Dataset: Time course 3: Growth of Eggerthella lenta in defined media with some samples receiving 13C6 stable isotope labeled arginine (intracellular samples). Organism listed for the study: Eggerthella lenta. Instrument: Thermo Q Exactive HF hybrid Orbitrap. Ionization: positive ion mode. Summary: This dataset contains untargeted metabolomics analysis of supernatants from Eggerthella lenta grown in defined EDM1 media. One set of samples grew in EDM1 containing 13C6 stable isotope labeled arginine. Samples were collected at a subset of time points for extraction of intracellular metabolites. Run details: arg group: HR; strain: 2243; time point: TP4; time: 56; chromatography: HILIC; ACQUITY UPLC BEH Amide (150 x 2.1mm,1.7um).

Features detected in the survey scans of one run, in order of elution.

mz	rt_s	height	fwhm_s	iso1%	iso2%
214.9717	111	1.7e5	3	-	-
213.2134	111	1.5e5	4	-	-
333.3197	111	1.5e5	29	-	-
197.1685	111	9.4e4	9	-	-
144.9627	111	7.6e4	19	-	-
350.9103	111	5.9e4	2	-	-
181.1701	111	4.8e4	13	-	-
145.0974	111	4.6e4	6	-	-
214.1091	111	3.3e5	13	-	-
214.0321	111	3.1e5	32	-	-
214.0640	111	9.2e4	5	-	-
217.0979	111	6.7e4	3	-	-
214.1300	111	6.5e4	3	-	-
72.9372	112	7.6e5	30	-	-
388.2547	112	5.0e5	6	15	-
141.9280	112	1.0e5	23	-	-
99.9693	112	9.2e4	10	-	-
140.9666	112	7.3e4	4	-	-
356.0447	112	6.3e4	10	-	-
158.0813	112	6.2e4	8	-	-
221.9938	112	5.7e4	32	-	-
314.3058	112	5.2e4	5	-	-
337.1215	112	5.2e4	4	-	-
176.9600	112	4.3e4	3	-	-
258.2793	112	4.8e5	3	-	-
183.0006	112	7.1e4	16	-	-
214.1498	113	2.5e5	6	-	-
196.1561	113	1.0e5	7	-	-
214.0595	113	5.9e4	3	-	-
107.0730	113	9.0e4	4	-	-
233.1221	113	7.5e4	42	-	-
125.0905	113	6.2e4	9	-	-
241.2283	113	4.4e4	5	-	-
123.0939	114	2.9e5	5	-	-
260.1863	114	7.1e4	4	-	-
449.8146	114	4.7e4	22	-	-
196.1805	115	2.2e5	34	-	-
214.1158	115	1.3e5	9	-	-
215.1048	115	8.8e4	5	-	-
218.0912	115	4.9e4	6	-	-
